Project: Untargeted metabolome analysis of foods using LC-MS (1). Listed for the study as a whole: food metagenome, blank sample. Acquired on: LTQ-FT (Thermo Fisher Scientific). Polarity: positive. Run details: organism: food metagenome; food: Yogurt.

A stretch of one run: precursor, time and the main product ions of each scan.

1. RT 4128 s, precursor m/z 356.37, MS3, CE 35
mass/charge	162.117	214.113	242.289	245.559	256.320	260.431	274.029	296.268	320.272	338.344
I(rel)	136	289	197	157	176	138	104	185	727	999

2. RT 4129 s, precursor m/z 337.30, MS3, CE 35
mass/charge	145.224	172.991	186.976	195.033	211.163	227.224	239.267	243.098	295.341	319.292
I(rel)	73	81	72	71	78	114	59	75	94	999

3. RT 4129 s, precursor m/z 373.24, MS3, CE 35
mass/charge	319.333	337.417	355.356
I(rel)	63	195	999

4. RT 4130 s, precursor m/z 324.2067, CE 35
mass/charge	212.062	268.176
I(rel)	33	999

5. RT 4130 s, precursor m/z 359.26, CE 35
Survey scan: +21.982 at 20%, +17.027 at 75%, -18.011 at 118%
mass/charge	251.235	265.161	310.058	315.270	324.124	339.288	341.366
I(rel)	103	86	35	45	76	31	999

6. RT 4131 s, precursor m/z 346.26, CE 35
mass/charge	205.244	223.132	249.848	275.221	293.184	297.055	310.886	315.105	328.009	329.070
I(rel)	267	311	239	999	660	460	287	263	727	602

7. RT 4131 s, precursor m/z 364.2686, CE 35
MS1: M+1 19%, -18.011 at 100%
mass/charge	185.042	203.055	225.887	245.256	305.107	315.293	320.843	328.851	346.136	347.226
I(rel)	64	106	101	140	667	63	74	237	494	999

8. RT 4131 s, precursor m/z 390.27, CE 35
mass/charge	211.162	248.851	251.921	291.279	323.206	341.264	355.027	359.070	372.207	373.154
I(rel)	80	52	45	47	42	999	333	97	128	182

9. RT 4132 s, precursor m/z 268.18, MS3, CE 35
mass/charge	212.155	252.017
I(rel)	999	60

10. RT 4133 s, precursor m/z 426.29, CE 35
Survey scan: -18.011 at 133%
mass/charge	355.295	372.679	373.356	390.879	407.324	408.284	409.470
I(rel)	159	203	999	361	39	152	48

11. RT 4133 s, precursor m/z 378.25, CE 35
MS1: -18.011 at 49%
mass/charge	127.034	144.933	169.091	226.955	289.023	329.180	332.233	343.128	360.068	360.963
I(rel)	245	247	321	220	190	190	271	617	999	789

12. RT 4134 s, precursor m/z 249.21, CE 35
mass/charge	117.083	135.082	137.042	172.922	175.109	203.206	221.249	231.113
I(rel)	86	47	42	999	74	47	43	213

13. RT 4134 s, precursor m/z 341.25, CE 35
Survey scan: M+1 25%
mass/charge	135.000	217.232	247.116	283.317	323.312
I(rel)	38	32	59	31	999

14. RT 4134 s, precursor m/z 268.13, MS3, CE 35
mass/charge	212.057	252.164
I(rel)	999	65

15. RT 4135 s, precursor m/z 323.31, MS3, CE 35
mass/charge	157.075	169.059	181.109	183.247	197.075	205.074	245.252	247.270	303.338	305.311
I(rel)	155	191	192	214	140	231	135	886	157	999

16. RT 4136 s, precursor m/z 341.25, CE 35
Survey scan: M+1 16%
mass/charge	160.993	323.381
I(rel)	34	999

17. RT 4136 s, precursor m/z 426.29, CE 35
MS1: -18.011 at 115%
mass/charge	281.147	355.435	373.222	377.061	380.098	390.952	408.349
I(rel)	48	217	999	42	70	170	269

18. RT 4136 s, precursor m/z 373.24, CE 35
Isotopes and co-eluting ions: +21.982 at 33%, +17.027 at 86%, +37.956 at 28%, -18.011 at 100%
mass/charge	279.282	281.191	337.226	355.293
I(rel)	30	33	86	999

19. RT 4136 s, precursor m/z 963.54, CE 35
mass/charge	782.522	862.596	867.338	869.183	898.854	903.573	905.863	926.755	934.009	934.856
I(rel)	81	93	125	71	248	93	311	175	999	115

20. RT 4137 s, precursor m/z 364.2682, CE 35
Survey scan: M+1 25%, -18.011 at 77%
mass/charge	141.070	203.032	245.202	274.995	305.093	328.901	335.188	346.193	347.285	354.013
I(rel)	91	152	108	78	676	114	85	999	691	245

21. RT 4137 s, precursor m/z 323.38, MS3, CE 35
mass/charge	129.070	163.020	167.177	183.152	195.162	197.162	247.264	276.962	287.195	305.296
I(rel)	358	174	171	758	209	189	642	166	218	999

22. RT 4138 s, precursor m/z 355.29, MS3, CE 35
mass/charge	199.189	218.251	234.811	244.977	253.364	273.069	295.359	309.386	319.332	337.372
I(rel)	68	110	65	168	200	177	92	284	141	999

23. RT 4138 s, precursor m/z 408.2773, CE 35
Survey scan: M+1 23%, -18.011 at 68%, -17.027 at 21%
mass/charge	159.120	168.970	271.145	336.873	341.351	354.940	365.178	373.335	390.473	391.205
I(rel)	129	139	129	129	218	135	127	118	999	275

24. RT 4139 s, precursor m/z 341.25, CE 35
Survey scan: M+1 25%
mass/charge	175.027	247.257	305.128	323.276
I(rel)	33	47	38	999

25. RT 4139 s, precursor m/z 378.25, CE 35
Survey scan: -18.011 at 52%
mass/charge	179.201	183.173	225.139	309.258	329.135	342.071	342.838	357.102	360.104	361.202
I(rel)	350	191	163	270	244	294	180	231	749	999

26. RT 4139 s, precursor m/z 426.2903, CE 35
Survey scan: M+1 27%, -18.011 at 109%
mass/charge	176.121	199.184	281.211	355.176	373.274	390.215	391.074	403.002	407.874	408.749
I(rel)	69	77	73	142	999	91	261	80	278	245

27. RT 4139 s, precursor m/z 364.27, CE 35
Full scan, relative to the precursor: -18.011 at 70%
mass/charge	187.896	194.048	200.932	202.892	305.217	322.900	329.084	333.339	346.184	347.122
I(rel)	100	148	104	119	999	203	172	115	991	786

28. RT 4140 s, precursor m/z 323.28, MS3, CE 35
mass/charge	135.226	156.947	168.972	239.179	245.096	247.394	279.353	287.320	295.596	305.396
I(rel)	210	146	326	266	198	160	151	281	130	999

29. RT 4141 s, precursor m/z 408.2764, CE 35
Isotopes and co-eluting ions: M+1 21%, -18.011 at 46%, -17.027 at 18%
mass/charge	211.116	257.144	290.282	299.290	337.178	341.336	367.078	372.886	390.387	391.335
I(rel)	87	164	93	115	204	532	191	300	999	334

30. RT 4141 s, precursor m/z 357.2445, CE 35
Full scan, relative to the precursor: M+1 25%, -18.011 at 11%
mass/charge	255.215	321.237	339.311
I(rel)	35	95	999

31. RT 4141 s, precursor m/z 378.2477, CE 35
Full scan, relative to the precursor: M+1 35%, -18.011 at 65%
mass/charge	135.089	144.948	164.954	183.066	207.247	299.070	342.711	360.154	361.049	365.994
I(rel)	213	179	192	123	113	102	370	999	574	266

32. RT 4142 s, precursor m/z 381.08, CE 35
mass/charge	180.091	250.896	281.267	332.029	337.275	340.274	362.677	363.350	364.323	369.418
I(rel)	154	102	126	195	317	105	384	999	101	107

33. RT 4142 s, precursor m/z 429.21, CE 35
mass/charge	281.223	287.089	327.007	329.070	333.348	354.986	371.358	379.220	410.285	411.304
I(rel)	119	108	124	131	109	107	126	187	193	999

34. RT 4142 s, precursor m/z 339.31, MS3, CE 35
mass/charge	159.046	171.103	227.185	245.485	255.290	279.114	297.143	302.980	321.247	321.882
I(rel)	46	43	88	108	39	65	39	90	999	43

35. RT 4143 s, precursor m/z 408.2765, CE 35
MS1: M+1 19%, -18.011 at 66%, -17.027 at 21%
mass/charge	120.936	241.060	257.299	281.354	341.302	350.661	359.151	366.848	390.299	391.184
I(rel)	177	334	195	281	274	239	202	434	999	231

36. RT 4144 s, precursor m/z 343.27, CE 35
mass/charge	307.176	325.247
I(rel)	49	999

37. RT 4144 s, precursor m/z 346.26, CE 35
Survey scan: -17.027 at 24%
mass/charge	221.204	250.050	275.260	279.100	293.216	297.007	310.311	315.161	328.286	329.010
I(rel)	519	643	999	299	604	840	537	592	886	678

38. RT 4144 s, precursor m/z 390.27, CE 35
mass/charge	254.915	265.035	323.173	337.227	341.326	355.075	358.895	370.443	372.392	373.295
I(rel)	35	37	31	49	999	225	142	41	223	148

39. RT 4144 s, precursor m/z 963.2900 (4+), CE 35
mass/charge	933.779	1043.302	1864.835	1939.887	1962.972	1964.435	1967.514	1969.075	1994.786	1996.577
I(rel)	245	240	999	434	533	494	450	363	197	406

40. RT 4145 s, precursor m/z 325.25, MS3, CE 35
mass/charge	115.072	128.779	135.129	197.070	211.210	225.240	243.405	247.170	283.407	307.319
I(rel)	73	102	72	133	184	239	111	159	122	999

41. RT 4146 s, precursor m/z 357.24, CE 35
mass/charge	263.302	315.983	321.276	339.224	340.252
I(rel)	43	45	81	999	30

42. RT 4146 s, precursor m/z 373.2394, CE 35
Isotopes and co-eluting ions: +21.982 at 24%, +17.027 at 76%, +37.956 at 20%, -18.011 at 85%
mass/charge	201.040	279.266	327.208	332.001	337.239	338.190	341.928	355.178	363.968
I(rel)	37	71	70	33	43	44	81	999	55

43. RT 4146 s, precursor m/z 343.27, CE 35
mass/charge	307.292	325.267
I(rel)	44	999

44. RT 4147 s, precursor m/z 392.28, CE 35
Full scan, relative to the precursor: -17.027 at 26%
mass/charge	136.995	149.095	167.058	167.878	280.203	315.159	343.356	357.356	372.339	373.987
I(rel)	551	460	559	441	791	357	999	552	413	464

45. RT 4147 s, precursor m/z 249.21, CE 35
mass/charge	115.001	116.917	173.063	203.143	207.117	230.963	236.862
I(rel)	307	120	999	183	253	199	260

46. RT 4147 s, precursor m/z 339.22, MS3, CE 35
mass/charge	126.783	201.213	203.390	215.404	227.035	241.223	297.402	303.238	310.946	321.319
I(rel)	73	67	184	80	146	76	79	73	79	999

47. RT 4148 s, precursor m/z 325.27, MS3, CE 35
mass/charge	94.952	150.765	181.161	184.983	197.097	211.199	225.180	247.345	265.349	307.178
I(rel)	127	126	71	76	72	135	84	170	91	999

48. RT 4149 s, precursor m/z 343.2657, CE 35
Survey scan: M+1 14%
mass/charge	307.204	325.260
I(rel)	58	999

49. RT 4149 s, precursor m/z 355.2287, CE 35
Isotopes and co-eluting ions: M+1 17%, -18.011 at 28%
mass/charge	225.125	243.229	313.726	319.282	337.284
I(rel)	32	34	330	71	999

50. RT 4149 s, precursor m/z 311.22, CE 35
mass/charge	167.180	210.762	213.086	253.029	265.125	269.128	275.245	283.092	293.255
I(rel)	33	46	31	67	35	60	83	55	999

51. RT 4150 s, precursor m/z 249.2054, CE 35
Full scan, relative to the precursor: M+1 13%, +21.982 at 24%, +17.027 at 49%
mass/charge	114.866	172.867	174.905	231.003
I(rel)	169	999	65	158

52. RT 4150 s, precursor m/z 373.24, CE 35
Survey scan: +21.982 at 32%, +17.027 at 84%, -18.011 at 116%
mass/charge	225.093	229.042	257.217	279.282	281.346	319.117	324.101	337.300	355.318	356.336
I(rel)	145	62	81	77	89	98	88	354	999	88

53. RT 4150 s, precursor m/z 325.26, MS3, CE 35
mass/charge	116.708	168.943	171.076	197.220	211.377	225.088	247.217	257.093	279.457	307.310
I(rel)	93	90	103	316	126	87	114	87	125	999

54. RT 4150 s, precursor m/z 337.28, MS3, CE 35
mass/charge	173.244	183.268	227.017	239.375	243.132	258.946	275.341	301.575	309.526	319.367
I(rel)	60	66	50	64	88	62	46	164	240	999

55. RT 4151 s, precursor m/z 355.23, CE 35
mass/charge	243.173	313.753	337.234	346.331
I(rel)	42	290	999	32

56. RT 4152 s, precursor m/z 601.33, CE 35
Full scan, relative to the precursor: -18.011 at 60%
mass/charge	239.192	321.078	443.830	502.399	507.152	512.300	540.506	557.961	569.193	583.322
I(rel)	380	285	309	255	351	258	362	420	384	999

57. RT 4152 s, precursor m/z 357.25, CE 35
mass/charge	321.304	339.244
I(rel)	74	999

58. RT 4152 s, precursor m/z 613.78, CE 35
mass/charge	269.122	322.839	492.356	524.547	566.858	567.895	583.471	595.559	596.420	606.207
I(rel)	417	613	585	435	339	999	588	843	594	453

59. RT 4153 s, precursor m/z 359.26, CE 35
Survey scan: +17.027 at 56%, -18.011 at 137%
mass/charge	188.229	211.236	231.219	274.121	295.778	309.928	323.352	341.269
I(rel)	33	47	42	30	35	65	97	999

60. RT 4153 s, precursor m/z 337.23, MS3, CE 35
mass/charge	121.186	180.998	195.079	201.113	243.051	275.394	290.992	293.463	301.440	319.305
I(rel)	112	107	148	134	122	193	127	101	248	999

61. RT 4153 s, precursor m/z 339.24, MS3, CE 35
mass/charge	189.063	199.140	211.378	217.082	227.062	243.058	245.107	255.681	285.285	321.366
I(rel)	40	34	49	37	46	51	180	45	59	999

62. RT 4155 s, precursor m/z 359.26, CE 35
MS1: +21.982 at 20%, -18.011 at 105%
mass/charge	247.134	265.289	323.312	341.313
I(rel)	52	133	73	999

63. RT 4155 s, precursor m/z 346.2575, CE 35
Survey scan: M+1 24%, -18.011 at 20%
mass/charge	109.069	219.061	275.291	289.207	293.312	297.027	300.277	310.238	328.219	329.150
I(rel)	231	192	599	164	161	320	156	453	767	999

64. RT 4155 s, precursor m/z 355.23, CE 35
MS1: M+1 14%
mass/charge	313.797	319.291	337.357
I(rel)	259	75	999

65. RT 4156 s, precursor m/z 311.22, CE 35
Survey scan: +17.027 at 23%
mass/charge	180.866	197.241	235.755	251.279	253.179	257.042	265.074	275.143	293.322
I(rel)	33	33	43	31	60	31	79	273	999

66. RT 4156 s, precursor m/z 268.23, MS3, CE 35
mass/charge	212.114	252.183
I(rel)	999	43

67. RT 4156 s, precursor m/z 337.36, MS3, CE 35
mass/charge	117.892	143.204	159.349	163.269	187.324	194.992	199.104	243.415	262.863	319.371
I(rel)	53	51	44	53	57	114	83	54	48	999

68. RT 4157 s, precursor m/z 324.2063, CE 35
mass/charge	212.120	268.159
I(rel)	31	999

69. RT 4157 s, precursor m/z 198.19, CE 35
mass/charge	68.967	80.902	82.979	93.058	94.966	96.894	106.973	111.144	121.078	180.205
I(rel)	353	223	999	234	309	594	385	412	621	408

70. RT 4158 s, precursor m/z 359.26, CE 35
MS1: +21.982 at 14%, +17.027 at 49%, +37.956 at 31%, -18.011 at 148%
mass/charge	247.197	251.257	265.227	323.268	341.209
I(rel)	57	262	57	97	999

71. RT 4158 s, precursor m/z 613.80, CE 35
mass/charge	301.269	329.237	386.257	399.302	458.971	517.780	527.156	594.779	595.517	596.322
I(rel)	390	233	167	249	159	220	182	309	999	240

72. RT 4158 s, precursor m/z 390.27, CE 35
mass/charge	337.314	341.277	355.204	359.244	369.337	372.122	373.108
I(rel)	90	999	408	89	55	149	239

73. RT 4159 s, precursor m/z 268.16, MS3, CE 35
mass/charge	212.063	252.095
I(rel)	999	56

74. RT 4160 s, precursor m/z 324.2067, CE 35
mass/charge	212.121	268.228
I(rel)	30	999

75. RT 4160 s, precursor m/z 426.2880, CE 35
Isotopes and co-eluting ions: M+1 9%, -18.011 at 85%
mass/charge	215.247	335.790	349.227	368.382	373.259	380.345	390.980	395.158	408.148	409.223
I(rel)	203	172	130	126	127	273	432	270	999	364

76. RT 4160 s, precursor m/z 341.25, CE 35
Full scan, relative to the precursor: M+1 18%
mass/charge	135.059	217.180	231.111	305.179	323.370
I(rel)	76	35	38	65	999

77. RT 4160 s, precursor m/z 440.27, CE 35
mass/charge	154.899	217.275	239.278	259.111	335.377	352.374	380.337	391.164	409.458	422.210
I(rel)	189	171	193	449	171	204	223	189	313	999

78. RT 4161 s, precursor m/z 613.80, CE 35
mass/charge	367.281	381.026	415.056	465.382	491.698	503.373	510.927	554.349	595.432	596.377
I(rel)	328	365	431	610	467	466	376	509	999	324

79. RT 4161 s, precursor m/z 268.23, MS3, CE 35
mass/charge	212.049	252.147
I(rel)	999	98

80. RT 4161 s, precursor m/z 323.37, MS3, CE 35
mass/charge	182.870	188.970	197.319	245.043	247.132	267.442	287.069	296.000	303.506	305.258
I(rel)	188	178	167	166	181	194	142	195	154	999

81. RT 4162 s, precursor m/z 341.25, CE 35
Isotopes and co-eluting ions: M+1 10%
mass/charge	231.112	259.017	281.032	305.360	323.366
I(rel)	32	33	39	48	999

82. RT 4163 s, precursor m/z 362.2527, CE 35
mass/charge	132.883	185.098	213.022	221.895	287.141	305.230	315.316	345.684	346.656	347.301
I(rel)	62	53	68	54	107	999	135	55	532	713

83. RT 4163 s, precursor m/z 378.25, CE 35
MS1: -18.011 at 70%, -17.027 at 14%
mass/charge	155.094	191.030	289.158	299.908	321.321	337.038	342.699	359.721	360.353	361.211
I(rel)	111	118	188	144	133	169	174	294	999	620

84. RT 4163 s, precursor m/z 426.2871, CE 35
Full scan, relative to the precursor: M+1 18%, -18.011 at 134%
mass/charge	229.005	310.303	366.217	384.973	390.226	391.162	408.067	408.724	409.352	417.359
I(rel)	222	208	596	177	550	582	999	687	484	403

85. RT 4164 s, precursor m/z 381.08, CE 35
mass/charge	152.076	193.069	249.124	267.202	290.960	307.375	321.320	340.026	362.119	363.271
I(rel)	51	92	83	51	69	61	64	77	196	999

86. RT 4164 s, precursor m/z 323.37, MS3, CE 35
mass/charge	135.180	181.078	182.959	197.226	245.484	247.222	267.241	287.175	295.212	305.247
I(rel)	144	135	280	176	327	234	132	221	138	999

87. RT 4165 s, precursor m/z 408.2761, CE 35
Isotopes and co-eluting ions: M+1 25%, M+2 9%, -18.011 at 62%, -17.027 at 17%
mass/charge	187.068	205.216	286.900	312.772	337.393	341.205	372.846	380.683	390.301	391.168
I(rel)	337	376	194	299	347	432	348	268	999	928

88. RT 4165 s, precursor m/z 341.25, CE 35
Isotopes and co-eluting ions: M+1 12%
mass/charge	247.161	323.320
I(rel)	58	999

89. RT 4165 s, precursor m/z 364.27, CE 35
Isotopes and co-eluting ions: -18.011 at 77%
mass/charge	153.126	203.112	287.068	305.124	313.161	314.901	328.222	329.057	346.139	347.153
I(rel)	237	136	264	999	122	128	149	217	469	974

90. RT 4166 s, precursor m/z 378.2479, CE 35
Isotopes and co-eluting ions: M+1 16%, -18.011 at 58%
mass/charge	150.978	165.169	177.000	191.008	192.874	196.982	215.062	342.833	360.253	361.194
I(rel)	173	239	197	217	206	205	167	706	999	300

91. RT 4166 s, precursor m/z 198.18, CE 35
mass/charge	68.976	82.956	93.070	95.032	97.089	99.950	106.886	121.009	163.132	170.120
I(rel)	595	598	746	764	999	387	432	410	338	312

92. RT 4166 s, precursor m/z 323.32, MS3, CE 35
mass/charge	128.802	149.252	167.058	183.196	239.204	245.265	247.153	267.303	287.239	305.316
I(rel)	236	278	290	326	314	347	399	214	317	999

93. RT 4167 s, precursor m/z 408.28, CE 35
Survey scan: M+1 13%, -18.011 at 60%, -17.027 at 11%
mass/charge	156.924	249.224	285.268	341.360	344.959	359.160	367.376	373.102	390.468	391.167
I(rel)	140	146	182	300	146	483	395	285	999	363

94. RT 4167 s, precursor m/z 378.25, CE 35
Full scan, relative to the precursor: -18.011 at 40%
mass/charge	113.095	134.964	183.060	194.851	216.763	246.019	328.980	343.050	360.152	360.906
I(rel)	239	154	254	173	241	150	205	618	999	650

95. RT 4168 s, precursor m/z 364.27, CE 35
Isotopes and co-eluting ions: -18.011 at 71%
mass/charge	174.950	202.913	274.333	301.278	305.139	306.138	315.187	328.817	346.282	347.086
I(rel)	195	166	206	161	990	271	186	176	999	746

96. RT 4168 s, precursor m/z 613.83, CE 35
mass/charge	396.997	427.348	502.051	521.332	523.380	553.197	560.142	567.049	595.368	596.088
I(rel)	999	984	639	776	792	564	561	631	471	815

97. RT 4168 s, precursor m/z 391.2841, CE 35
mass/charge	148.896	166.890	167.978	261.210	279.851	325.731	343.012	374.375	375.026	376.989
I(rel)	484	672	220	348	701	251	773	999	217	388

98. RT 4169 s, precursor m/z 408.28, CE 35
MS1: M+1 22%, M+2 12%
mass/charge	253.186	265.166	311.174	321.144	327.695	350.256	355.284	372.382	377.280	400.323
I(rel)	588	318	303	297	260	287	999	611	367	299

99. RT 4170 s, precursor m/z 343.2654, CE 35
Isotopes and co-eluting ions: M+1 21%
mass/charge	307.242	325.230
I(rel)	76	999

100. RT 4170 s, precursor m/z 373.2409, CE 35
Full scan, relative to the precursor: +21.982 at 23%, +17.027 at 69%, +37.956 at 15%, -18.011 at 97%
mass/charge	150.091	160.902	257.177	279.241	327.113	328.262	337.105	337.860	341.080	355.161
I(rel)	91	49	99	137	77	64	178	103	57	999

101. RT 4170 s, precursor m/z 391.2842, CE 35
mass/charge	131.041	148.998	149.951	260.754	278.865	279.899	343.172	357.167	374.225	376.424
I(rel)	220	999	249	278	290	600	500	172	446	231

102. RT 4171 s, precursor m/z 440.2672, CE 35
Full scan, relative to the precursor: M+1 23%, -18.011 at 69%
mass/charge	129.000	142.924	228.145	310.291	353.366	357.340	386.923	404.691	421.798	422.665
I(rel)	121	128	117	133	114	173	119	144	999	422

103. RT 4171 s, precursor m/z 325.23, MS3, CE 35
mass/charge	133.000	134.969	145.058	148.973	158.987	183.079	247.177	269.281	289.290	307.365
I(rel)	107	218	113	123	152	202	397	112	157	999

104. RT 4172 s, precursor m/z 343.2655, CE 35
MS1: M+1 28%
mass/charge	325.228
I(rel)	999

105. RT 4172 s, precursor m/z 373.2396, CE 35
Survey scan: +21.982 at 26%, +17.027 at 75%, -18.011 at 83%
mass/charge	173.189	184.058	205.169	260.878	319.226	320.183	337.373	339.274	353.110	355.223
I(rel)	62	110	57	62	58	180	430	53	253	999

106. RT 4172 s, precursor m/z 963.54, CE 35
mass/charge	458.688	489.680	780.205	819.400	866.002	898.879	900.580	919.685	921.244	933.968
I(rel)	112	248	217	99	197	231	694	599	218	999

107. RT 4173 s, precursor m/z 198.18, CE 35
mass/charge	82.921	93.090	97.027	106.966	109.037	111.063	121.098	127.962	139.143	180.105
I(rel)	999	400	563	767	360	432	897	316	349	340

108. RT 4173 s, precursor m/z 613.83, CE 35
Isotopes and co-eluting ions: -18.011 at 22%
mass/charge	267.213	383.143	427.263	524.450	533.378	541.140	553.305	580.666	595.441	596.753
I(rel)	497	646	569	542	860	414	659	373	778	999

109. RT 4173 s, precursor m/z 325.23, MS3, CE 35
mass/charge	129.185	164.939	183.092	197.245	200.879	209.037	229.070	247.210	283.103	307.316
I(rel)	67	70	195	78	78	118	57	325	62	999

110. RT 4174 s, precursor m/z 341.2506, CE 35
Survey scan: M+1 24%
mass/charge	325.323
I(rel)	999

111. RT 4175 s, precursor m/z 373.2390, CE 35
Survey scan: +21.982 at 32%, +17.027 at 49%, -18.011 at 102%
mass/charge	197.135	211.065	243.097	261.221	279.245	324.174	325.197	337.350	343.296	355.204
I(rel)	43	61	67	85	82	51	44	225	52	999

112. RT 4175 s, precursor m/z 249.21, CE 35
mass/charge	114.908	116.885	158.995	172.944	174.890	193.109	231.059
I(rel)	186	57	33	999	133	36	182

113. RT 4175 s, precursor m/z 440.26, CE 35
mass/charge	130.997	167.984	261.023	296.296	321.088	322.335	387.019	398.968	404.958	422.317
I(rel)	190	197	195	249	189	166	426	188	328	999

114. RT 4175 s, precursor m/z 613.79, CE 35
mass/charge	395.388	475.333	477.282	494.469	537.519	567.693	573.461	595.249	596.316	604.891
I(rel)	290	255	238	236	389	482	248	504	999	437

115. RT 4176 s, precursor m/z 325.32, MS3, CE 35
mass/charge	109.180	116.914	135.109	144.927	152.931	157.038	169.138	195.351	247.228	307.249
I(rel)	47	115	48	63	70	110	94	103	220	999

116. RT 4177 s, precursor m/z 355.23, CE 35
mass/charge	308.783	313.821	337.311
I(rel)	31	166	999

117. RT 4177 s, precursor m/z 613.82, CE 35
mass/charge	347.350	365.097	370.259	383.196	426.226	560.338	573.119	574.935	594.822	595.872
I(rel)	558	376	569	328	492	400	644	700	999	713

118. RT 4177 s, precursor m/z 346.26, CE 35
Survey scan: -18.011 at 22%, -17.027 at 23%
mass/charge	185.142	251.244	293.027	297.133	300.371	301.345	311.049	323.264	328.374	329.130
I(rel)	187	252	223	571	141	156	160	150	999	347
